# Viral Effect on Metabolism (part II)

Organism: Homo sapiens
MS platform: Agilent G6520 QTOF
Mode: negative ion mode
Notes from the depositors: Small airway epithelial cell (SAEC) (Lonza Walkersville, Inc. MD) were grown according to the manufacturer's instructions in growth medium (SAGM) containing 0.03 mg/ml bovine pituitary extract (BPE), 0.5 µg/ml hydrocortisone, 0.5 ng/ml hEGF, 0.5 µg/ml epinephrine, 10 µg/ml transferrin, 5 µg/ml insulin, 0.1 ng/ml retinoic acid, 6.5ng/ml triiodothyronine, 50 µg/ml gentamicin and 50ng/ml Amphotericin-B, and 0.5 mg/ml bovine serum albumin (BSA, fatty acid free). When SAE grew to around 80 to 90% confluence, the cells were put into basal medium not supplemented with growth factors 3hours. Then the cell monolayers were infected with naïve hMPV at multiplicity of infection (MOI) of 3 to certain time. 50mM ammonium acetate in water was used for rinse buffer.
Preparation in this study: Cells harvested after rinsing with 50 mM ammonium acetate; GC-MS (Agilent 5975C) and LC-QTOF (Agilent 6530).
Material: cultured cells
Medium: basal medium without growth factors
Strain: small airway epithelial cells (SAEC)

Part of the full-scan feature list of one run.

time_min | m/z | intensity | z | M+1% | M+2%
2.06 | 336.326 | 5.8e3 | - | - | -
2.06 | 506.885 | 4.8e3 | - | - | -
2.08 | 282.928 | 9.5e3 | 1 | 11 | -
2.11 | 219.175 | 5.3e4 | 1 | 17 | -
2.11 | 367.105 | 1.2e4 | 1 | 15 | 8
2.11 | 445.187 | 8.2e3 | - | - | -
2.13 | 205.159 | 1.1e4 | 1 | 18 | -
2.15 | 343.170 | 4.8e3 | 1 | 31 | 22
2.18 | 59.015 | 1.5e4 | - | - | -
2.28 | 293.179 | 1.2e4 | 1 | 16 | 9
2.28 | 136.937 | 4.5e3 | - | - | -
2.30 | 265.148 | 3.4e4 | 1 | 16 | 7
2.30 | 237.091 | 2.1e4 | 1 | 11 | -
2.30 | 221.027 | 1.6e4 | 1 | 13 | -
2.30 | 154.947 | 1.5e4 | - | - | -
2.30 | 235.043 | 8.6e3 | 1 | 15 | -
2.31 | 172.958 | 1.9e4 | - | - | -
2.31 | 247.047 | 4.7e3 | - | - | -
2.31 | 249.048 | 4.5e3 | - | - | -
2.31 | 186.973 | 4.4e3 | - | - | -
2.33 | 215.033 | 3.4e4 | 1 | 10 | 36
2.33 | 325.184 | 4.5e3 | 1 | 31 | -
2.35 | 119.036 | 1.2e5 | 1 | 7 | 3
2.35 | 311.168 | 5.7e3 | 1 | 23 | -
2.35 | 116.928 | 4.2e3 | - | - | -
2.36 | 982.991 | 8.4e4 | 1 | 19 | 4
2.36 | 966.997 | 6.7e4 | 1 | 20 | 4
2.36 | 966.000 | 4.1e4 | - | - | -
2.36 | 940.001 | 1.8e4 | 1 | 22 | 4
2.36 | 125.008 | 1.1e4 | 1 | 8 | 12
2.36 | 955.971 | 1.0e4 | 1 | 20 | 37
2.38 | 820.573 | 4.9e4 | 1 | 43 | -
2.38 | 996.011 | 1.9e4 | 1 | 25 | 5
2.38 | 794.548 | 1.6e4 | 1 | 43 | 22
2.38 | 806.590 | 1.5e4 | 1 | 43 | -
2.38 | 671.465 | 5.5e3 | - | - | -
2.38 | 832.602 | 4.4e3 | - | - | -
2.38 | 697.483 | 4.0e3 | - | - | -
2.40 | 765.555 | 9.9e3 | - | - | -
2.40 | 698.548 | 6.6e3 | - | - | -
2.40 | 842.586 | 5.9e3 | 1 | 55 | -
2.40 | 616.469 | 5.4e3 | 1 | 50 | -
2.40 | 758.569 | 5.2e3 | - | - | -
2.40 | 737.533 | 4.1e3 | - | - | -
2.41 | 790.554 | 4.2e4 | 1 | 47 | -
2.41 | 761.578 | 4.0e4 | - | - | -
2.41 | 816.573 | 3.0e4 | 1 | 51 | -
2.41 | 844.603 | 2.8e4 | 1 | 49 | -
2.41 | 776.573 | 1.8e4 | 1 | 52 | -
2.41 | 235.181 | 1.1e4 | - | - | -
2.41 | 759.565 | 5.9e3 | 1 | 67 | -
2.41 | 789.550 | 5.3e3 | - | - | -
2.43 | 233.154 | 2.3e4 | 1 | 24 | -
2.43 | 264.159 | 1.1e4 | - | - | -
2.46 | 253.074 | 6.8e3 | - | - | -
2.46 | 134.047 | 5.0e3 | 1 | 17 | -
2.48 | 768.551 | 9.4e3 | 1 | 50 | 29
2.50 | 752.557 | 2.0e4 | 1 | 46 | 25
2.50 | 766.537 | 1.2e4 | 1 | 48 | -
2.50 | 764.525 | 4.9e3 | 1 | 63 | -
2.50 | 746.521 | 4.2e3 | 1 | 47 | -
2.51 | 750.542 | 2.2e4 | 1 | 45 | -
2.51 | 748.527 | 1.7e4 | 1 | 48 | -
2.53 | 742.537 | 5.5e4 | 1 | 44 | 30
2.53 | 724.526 | 4.0e4 | 1 | 45 | -
2.53 | 726.542 | 3.3e4 | 1 | 40 | -
2.53 | 722.511 | 2.6e4 | 1 | 47 | -
2.53 | 740.521 | 1.8e4 | 1 | 41 | -
2.53 | 728.556 | 1.2e4 | 1 | 42 | -
2.53 | 738.509 | 5.6e3 | 1 | 48 | -
2.53 | 720.497 | 4.4e3 | 1 | 53 | -
2.55 | 700.527 | 8.3e4 | 1 | 44 | 13
2.55 | 714.506 | 4.6e4 | 1 | 47 | -
2.55 | 716.521 | 3.5e4 | 1 | 42 | 11
2.55 | 698.511 | 3.4e4 | 1 | 43 | -
2.55 | 696.495 | 1.0e4 | 1 | 50 | -
2.55 | 712.492 | 6.2e3 | 1 | 42 | -
2.56 | 688.490 | 1.6e4 | 1 | 44 | 18
2.58 | 672.496 | 3.4e4 | 1 | 42 | 18
2.58 | 686.476 | 1.0e4 | 1 | 41 | -
2.63 | 209.069 | 5.3e3 | - | - | -
2.75 | 388.154 | 6.2e3 | 1 | 31 | -
2.75 | 247.053 | 4.6e3 | - | - | -
2.80 | 823.547 | 1.1e4 | 1 | 53 | -
2.80 | 825.562 | 9.3e3 | 1 | 51 | -
2.80 | 506.289 | 7.0e3 | 1 | 33 | -
2.81 | 285.100 | 2.0e4 | 1 | 18 | -
2.81 | 821.532 | 9.4e3 | 1 | 52 | -
2.81 | 489.277 | 4.7e3 | 1 | 33 | -
2.83 | 799.547 | 7.7e4 | 1 | 46 | -
2.83 | 797.532 | 7.0e4 | 1 | 47 | -
2.83 | 795.516 | 3.2e4 | 1 | 49 | -
2.83 | 793.502 | 7.5e3 | 1 | 52 | -
2.86 | 773.533 | 2.9e5 | 1 | 45 | 19
2.86 | 771.517 | 1.4e5 | 1 | 45 | -
2.86 | 769.501 | 3.3e4 | 1 | 46 | -
2.86 | 767.486 | 7.6e3 | 1 | 47 | -
2.86 | 280.983 | 4.3e3 | - | - | -
2.88 | 742.533 | 4.2e3 | - | - | -
2.90 | 745.501 | 1.4e5 | 1 | 43 | -
2.90 | 747.516 | 1.0e5 | - | - | -
2.90 | 749.524 | 1.5e4 | - | - | -
2.90 | 741.472 | 4.5e3 | - | - | -
2.91 | 743.487 | 3.6e4 | 1 | 44 | -
2.91 | 721.498 | 1.1e4 | - | - | -
2.93 | 719.485 | 3.4e4 | 1 | 41 | -
2.93 | 717.471 | 1.8e4 | 1 | 44 | -
2.95 | 464.313 | 1.6e4 | - | - | -
2.95 | 473.281 | 5.9e3 | 1 | 41 | 15
2.96 | 395.249 | 4.5e3 | 1 | 22 | -
2.96 | 691.454 | 4.1e3 | 1 | 41 | -
2.96 | 693.468 | 3.9e3 | 1 | 33 | -
2.98 | 421.226 | 3.8e5 | 1 | 21 | 7
2.98 | 502.291 | 7.1e3 | 1 | 31 | 30
2.98 | 351.221 | 4.2e3 | 1 | 22 | -
2.98 | 335.225 | 4.0e3 | 1 | 22 | -
3.00 | 462.297 | 1.3e4 | 1 | 30 | -
3.00 | 480.307 | 1.3e4 | 1 | 29 | 7
3.00 | 321.210 | 6.8e3 | 1 | 20 | -
3.00 | 381.233 | 5.0e3 | 1 | 26 | -
3.03 | 748.520 | 4.5e4 | - | - | -
3.03 | 436.282 | 3.1e4 | 1 | 26 | 11
3.03 | 478.292 | 2.8e4 | 1 | 27 | -
3.03 | 337.211 | 6.0e3 | 1 | 19 | -
3.05 | 465.304 | 4.6e4 | 1 | 32 | 10
3.05 | 307.194 | 7.9e3 | 1 | 24 | -
3.05 | 500.276 | 4.9e3 | 1 | 36 | -
3.06 | 367.212 | 3.9e3 | - | - | -
3.08 | 452.276 | 6.1e3 | 1 | 31 | -
3.08 | 476.278 | 4.0e3 | 1 | 36 | -
3.10 | 293.179 | 2.4e4 | 1 | 19 | 8
3.11 | 353.201 | 5.5e3 | - | - | -
3.11 | 271.084 | 4.2e3 | - | - | -
3.13 | 309.174 | 7.4e3 | - | - | -
3.13 | 299.132 | 4.0e3 | 1 | 20 | -
3.15 | 450.261 | 8.3e3 | 1 | 31 | -
3.15 | 349.204 | 6.4e3 | 1 | 20 | -
3.15 | 279.163 | 5.8e3 | - | - | -
3.16 | 233.045 | 6.3e3 | - | - | -
3.18 | 248.973 | 1.9e4 | - | - | -
3.20 | 339.199 | 2.0e4 | 1 | 24 | 8
3.21 | 393.373 | 3.9e3 | 1 | 32 | -
3.23 | 265.148 | 4.3e4 | 1 | 14 | 6
3.23 | 230.987 | 5.2e3 | - | - | -
3.25 | 250.145 | 1.3e4 | 1 | 21 | -
3.25 | 367.356 | 6.1e3 | 1 | 27 | -
3.28 | 325.184 | 7.0e4 | 1 | 21 | 7
3.33 | 365.341 | 5.0e3 | 1 | 39 | -
3.35 | 180.991 | 4.1e3 | - | - | -
3.36 | 311.168 | 6.3e4 | 1 | 21 | -
3.38 | 399.113 | 1.3e4 | - | - | -
3.38 | 307.158 | 6.5e3 | 1 | 17 | -
3.40 | 367.105 | 8.0e4 | 1 | 15 | 6
3.40 | 215.033 | 3.9e4 | - | - | -
3.40 | 366.108 | 1.8e4 | - | - | -
3.43 | 134.047 | 2.3e5 | 1 | 7 | -
3.48 | 297.151 | 3.8e4 | 1 | 20 | 7
3.48 | 310.147 | 2.3e4 | - | - | -
3.50 | 130.087 | 2.0e5 | 1 | 7 | 1
3.50 | 311.295 | 5.1e3 | 1 | 25 | -
3.53 | 911.562 | 4.9e3 | 1 | 52 | -
3.55 | 915.595 | 8.3e3 | 1 | 48 | 24
3.55 | 913.579 | 6.7e3 | 1 | 57 | -
3.55 | 909.546 | 5.2e3 | 1 | 57 | -
3.58 | 887.565 | 3.7e5 | 1 | 49 | -
3.58 | 198.075 | 1.1e4 | - | - | -
3.58 | 209.078 | 7.0e3 | - | - | -
3.60 | 875.589 | 3.9e3 | 1 | 42 | 27
3.61 | 885.549 | 1.2e5 | 1 | 51 | -
3.61 | 873.579 | 1.0e4 | 1 | 52 | -
3.63 | 871.567 | 6.9e3 | 1 | 52 | -
3.63 | 269.146 | 6.4e3 | 1 | 18 | -
3.65 | 883.532 | 1.7e4 | 1 | 49 | -
3.65 | 59.015 | 1.6e4 | - | - | -
3.65 | 113.024 | 1.3e4 | - | - | -
3.65 | 249.022 | 1.1e4 | 1 | 19 | 6
3.66 | 379.250 | 4.0e3 | 1 | 35 | -
3.68 | 283.264 | 5.1e5 | 1 | 19 | 2
3.68 | 859.533 | 1.4e5 | 1 | 48 | -
3.68 | 845.552 | 1.5e4 | 1 | 52 | -
3.70 | 861.549 | 2.3e5 | 1 | 47 | -
3.70 | 863.563 | 1.1e5 | 1 | 39 | 12
3.70 | 847.567 | 1.2e4 | 1 | 50 | 31
3.70 | 143.035 | 6.1e3 | - | - | -
3.70 | 463.325 | 6.0e3 | 1 | 32 | -
3.70 | 509.348 | 5.2e3 | 1 | 38 | -
3.71 | 296.135 | 1.9e5 | - | - | -
3.71 | 179.056 | 1.2e5 | 1 | 8 | -
3.71 | 89.025 | 2.8e4 | - | - | -
3.71 | 857.517 | 2.4e4 | 1 | 51 | -
3.71 | 71.014 | 5.1e3 | - | - | -
3.73 | 328.225 | 6.8e3 | - | - | -
3.75 | 161.046 | 1.3e4 | - | - | -
3.75 | 311.156 | 4.5e3 | - | - | -
3.76 | 835.533 | 1.9e5 | 1 | 44 | 13
3.76 | 281.248 | 4.6e4 | 1 | 20 | -
3.76 | 297.139 | 2.7e4 | 1 | 20 | 3
3.76 | 819.537 | 8.3e3 | 1 | 57 | -
3.76 | 210.075 | 6.2e3 | - | - | -
3.78 | 833.518 | 1.4e5 | 1 | 46 | -
3.78 | 831.502 | 1.8e4 | 1 | 50 | -
3.78 | 821.552 | 1.2e4 | 1 | 45 | 19
3.78 | 269.248 | 8.4e3 | 1 | 19 | -
3.78 | 101.025 | 5.3e3 | - | - | -
3.78 | 166.051 | 4.2e3 | - | - | -
3.81 | 217.030 | 1.4e4 | - | - | -
3.81 | 279.232 | 7.2e3 | 1 | 27 | -
3.83 | 793.522 | 9.0e3 | 1 | 45 | -
3.85 | 807.502 | 8.0e4 | 1 | 45 | 20
3.86 | 805.486 | 1.6e4 | 1 | 49 | -
3.88 | 255.233 | 4.5e5 | 1 | 17 | 2
3.88 | 351.220 | 4.2e3 | 1 | 23 | 20
3.90 | 481.318 | 5.5e3 | 1 | 35 | -
3.91 | 297.243 | 1.4e4 | 1 | 22 | -
3.91 | 779.469 | 5.7e3 | 1 | 46 | -
3.91 | 535.303 | 4.1e3 | 1 | 36 | -
3.95 | 253.217 | 1.7e4 | 1 | 22 | -
3.98 | 509.287 | 2.1e4 | 1 | 30 | 13
4.03 | 241.217 | 1.2e4 | 1 | 22 | -
4.05 | 1040.040 | 2.6e4 | 1 | 26 | -
4.05 | 1033.988 | 2.0e4 | 1 | 22 | -
4.05 | 1176.236 | 1.4e4 | 1 | 35 | -
4.05 | 955.972 | 1.2e4 | - | - | -
4.05 | 957.967 | 4.4e3 | - | - | -
4.06 | 343.161 | 9.6e3 | - | - | -
4.08 | 211.065 | 4.8e3 | - | - | -
4.10 | 507.271 | 5.3e3 | 1 | 30 | -
4.11 | 336.250 | 5.5e3 | - | - | -
4.13 | 227.201 | 2.5e4 | 1 | 17 | -
4.13 | 118.077 | 1.5e4 | - | - | -
4.15 | 330.142 | 5.2e3 | - | - | -
4.15 | 346.130 | 4.7e3 | - | - | -
4.16 | 328.143 | 7.4e4 | - | - | -
4.16 | 156.064 | 1.3e4 | - | - | -
4.16 | 269.215 | 6.9e3 | 1 | 23 | -
4.16 | 295.126 | 4.0e3 | - | - | -
4.18 | 342.158 | 4.4e4 | - | - | -
4.18 | 234.043 | 7.0e3 | - | - | -
4.20 | 255.133 | 5.6e4 | - | - | -
4.20 | 481.257 | 4.4e3 | - | - | -
4.25 | 116.072 | 2.4e6 | 1 | 6 | -
4.25 | 256.135 | 7.3e3 | - | - | -
4.26 | 193.054 | 1.6e4 | 1 | 14 | -
4.28 | 271.104 | 1.6e4 | - | - | -
4.30 | 299.259 | 3.2e4 | 1 | 23 | 4
4.30 | 329.145 | 1.4e4 | - | - | -
4.31 | 314.104 | 7.8e3 | - | - | -
4.31 | 253.020 | 4.1e3 | - | - | -
4.35 | 318.118 | 6.2e3 | - | - | -
4.40 | 247.046 | 1.6e4 | - | - | -
4.41 | 249.036 | 8.1e3 | - | - | -
4.43 | 199.170 | 1.1e4 | 1 | 16 | -
4.48 | 176.045 | 2.2e4 | - | - | -
4.50 | 208.071 | 1.6e4 | - | - | -
4.51 | 244.138 | 5.0e3 | - | - | -
4.51 | 433.325 | 4.0e3 | - | - | -
4.53 | 177.042 | 9.0e3 | - | - | -
4.55 | 175.043 | 1.9e5 | - | - | -
4.55 | 209.069 | 6.1e3 | 1 | 14 | -
4.56 | 207.069 | 1.1e5 | - | - | -
4.61 | 201.038 | 6.7e3 | - | - | -
4.65 | 239.077 | 1.1e4 | 1 | 11 | -
4.66 | 253.074 | 5.7e3 | - | - | -
4.71 | 154.947 | 6.4e3 | 1 | 12 | -
4.75 | 171.139 | 1.0e4 | - | - | -
4.76 | 285.046 | 5.4e3 | 1 | 27 | -
4.80 | 164.072 | 4.2e4 | 1 | 12 | -
4.80 | 114.056 | 3.4e4 | - | - | -
4.81 | 253.122 | 8.1e3 | - | - | -
4.83 | 1151.705 | 1.3e4 | 1 | 68 | 39
4.86 | 148.044 | 1.9e4 | - | - | -
4.96 | 225.069 | 1.0e4 | 1 | 15 | -
5.00 | 204.085 | 1.4e4 | - | - | -
5.00 | 429.165 | 4.0e3 | - | - | -
5.01 | 158.127 | 3.9e3 | - | - | -
5.03 | 127.051 | 5.5e3 | - | - | -
5.03 | 415.153 | 5.1e3 | - | - | -
5.05 | 203.083 | 9.8e4 | - | - | -
5.06 | 157.123 | 3.3e4 | - | - | -
5.10 | 129.056 | 8.7e3 | - | - | -
5.10 | 138.020 | 6.3e3 | - | - | -
5.25 | 143.108 | 4.8e3 | - | - | -
5.26 | 599.319 | 1.8e4 | 1 | 31 | 10
5.31 | 271.084 | 4.4e3 | - | - | -
5.38 | 844.603 | 4.2e3 | 1 | 51 | 24
5.43 | 840.573 | 1.3e4 | 1 | 48 | -
5.48 | 842.588 | 1.0e4 | 1 | 51 | -
5.51 | 838.558 | 8.6e3 | 1 | 51 | -
5.51 | 836.542 | 7.3e3 | 1 | 49 | -
5.55 | 816.571 | 7.0e3 | - | - | -
5.55 | 834.526 | 4.5e3 | - | - | -
5.63 | 812.543 | 3.3e4 | 1 | 47 | -
5.65 | 814.557 | 2.0e4 | 1 | 44 | -
5.70 | 810.526 | 1.6e4 | 1 | 49 | -
5.80 | 788.543 | 1.2e5 | 1 | 45 | 13
5.88 | 786.528 | 7.8e4 | 1 | 47 | -
5.90 | 808.510 | 6.2e3 | 1 | 50 | -
5.95 | 784.511 | 1.1e4 | 1 | 49 | -
6.03 | 746.531 | 5.1e3 | 1 | 49 | -
6.05 | 61.989 | 6.3e3 | - | - | -
6.08 | 760.512 | 1.1e5 | 1 | 44 | 12
6.08 | 782.493 | 8.4e3 | 1 | 44 | -
6.16 | 758.496 | 3.5e4 | 1 | 47 | -
6.20 | 718.501 | 4.8e3 | - | - | -
6.35 | 732.480 | 2.5e4 | 1 | 45 | -
6.43 | 248.972 | 1.5e4 | - | - | -
6.56 | 233.046 | 1.0e4 | - | - | -
6.65 | 274.055 | 4.1e3 | - | - | -
6.68 | 249.029 | 7.6e3 | - | - | -
6.71 | 164.035 | 4.0e3 | - | - | -
6.73 | 180.066 | 1.4e4 | - | - | -
6.90 | 335.094 | 6.0e3 | - | - | -
7.15 | 497.136 | 9.2e3 | - | - | -
7.16 | 145.062 | 9.1e5 | 1 | 6 | -
7.16 | 330.098 | 4.0e3 | - | - | -
7.20 | 127.051 | 7.7e4 | - | - | -
7.20 | 128.037 | 2.4e4 | - | - | -
7.23 | 109.041 | 7.2e3 | 1 | 11 | -
7.25 | 329.086 | 2.6e4 | - | - | -
7.33 | 183.017 | 7.0e3 | - | - | -
7.38 | 124.007 | 7.5e3 | - | - | -
7.40 | 357.132 | 1.9e4 | - | - | -
7.78 | 118.051 | 1.3e4 | - | - | -
7.78 | 343.093 | 8.5e3 | - | - | -
7.85 | 665.187 | 4.0e3 | 1 | 33 | -
7.90 | 314.115 | 1.9e4 | - | - | -
7.91 | 351.070 | 5.3e3 | - | - | -
7.93 | 286.101 | 6.3e3 | - | - | -
7.96 | 649.214 | 8.2e3 | 1 | 30 | 9
7.98 | 313.112 | 1.5e5 | - | - | -
7.98 | 481.162 | 2.9e4 | 1 | 21 | 5
7.98 | 503.144 | 6.5e3 | 1 | 24 | -
8.00 | 335.094 | 1.7e4 | - | - | -
8.01 | 167.043 | 4.7e4 | 1 | 8 | 2
8.03 | 121.029 | 3.9e3 | - | - | -
8.13 | 539.121 | 7.6e3 | - | - | -
8.15 | 322.112 | 9.7e3 | - | - | -
8.16 | 373.067 | 7.0e3 | - | - | -
8.21 | 371.070 | 1.9e4 | - | - | -
8.23 | 272.086 | 3.9e3 | - | - | -
8.30 | 203.020 | 5.3e4 | 1 | 8 | 36
8.31 | 431.023 | 5.8e3 | 1 | 16 | -
8.33 | 227.065 | 1.6e4 | 1 | 12 | -
8.35 | 260.978 | 7.4e3 | 1 | 9 | -
8.35 | 488.984 | 4.0e3 | - | - | -
8.36 | 429.028 | 8.9e3 | 1 | 14 | -
8.38 | 486.987 | 4.1e3 | - | - | -
8.40 | 262.976 | 4.9e3 | 1 | 12 | -
8.40 | 214.044 | 4.4e3 | - | - | -
8.43 | 225.002 | 5.4e3 | - | - | -
8.45 | 154.062 | 8.0e4 | 1 | 9 | -
8.58 | 249.037 | 1.1e4 | 1 | 12 | -
8.60 | 247.041 | 2.5e4 | - | - | -
8.60 | 212.021 | 7.8e3 | - | - | -
8.60 | 274.051 | 4.3e3 | - | - | -
8.63 | 463.099 | 5.0e3 | 1 | 23 | 41
8.71 | 405.141 | 5.3e3 | - | - | -
8.95 | 392.159 | 1.3e4 | - | - | -
9.00 | 414.141 | 7.8e3 | 1 | 23 | -
9.06 | 649.301 | 4.3e3 | - | - | -
9.28 | 131.046 | 7.7e3 | - | - | -
9.29 | 411.201 | 4.8e3 | 1 | 27 | -
9.36 | 131.080 | 4.7e3 | - | - | -
9.38 | 173.104 | 1.8e4 | - | - | -
9.49 | 614.090 | 6.1e3 | - | - | -
9.49 | 218.103 | 5.7e3 | - | - | -
9.53 | 357.008 | 5.7e3 | - | - | -
9.54 | 788.961 | 4.5e3 | - | - | -
9.58 | 414.962 | 5.8e3 | 1 | 14 | -
9.59 | 355.004 | 2.3e4 | - | - | -
9.61 | 295.049 | 2.3e5 | - | - | -
9.63 | 410.966 | 1.4e4 | - | - | -
9.63 | 955.972 | 7.4e3 | - | - | -
9.63 | 354.010 | 4.0e3 | - | - | -
9.64 | 468.924 | 8.1e3 | - | - | -
9.64 | 92.928 | 5.3e3 | - | - | -
9.64 | 558.129 | 4.9e3 | - | - | -
9.66 | 617.082 | 5.6e3 | - | - | -
9.66 | 732.999 | 4.5e3 | - | - | -
9.68 | 731.002 | 8.0e3 | - | - | -
9.68 | 991.084 | 4.6e3 | 1 | 37 | -
9.69 | 353.007 | 3.4e4 | - | - | -
9.69 | 412.963 | 1.4e4 | 1 | 12 | -
9.69 | 472.919 | 5.2e3 | 1 | 14 | -
9.71 | 615.085 | 2.0e4 | - | - | -
9.71 | 556.131 | 1.0e4 | - | - | -
9.71 | 675.041 | 5.9e3 | - | - | -
9.71 | 116.972 | 5.4e3 | - | - | -
9.74 | 296.052 | 2.4e4 | - | - | -
9.74 | 470.921 | 9.9e3 | - | - | -
9.74 | 298.049 | 9.3e3 | - | - | -
9.76 | 673.043 | 1.3e4 | - | - | -
9.76 | 671.046 | 1.2e4 | - | - | -
9.78 | 729.004 | 5.4e3 | - | - | -
9.79 | 931.127 | 5.7e3 | - | - | -
9.81 | 297.046 | 8.4e4 | - | - | -
9.81 | 555.129 | 4.8e4 | - | - | -
9.81 | 613.087 | 2.6e4 | - | - | -
9.83 | 616.087 | 4.3e3 | - | - | -
9.83 | 524.298 | 4.0e3 | 1 | 34 | -
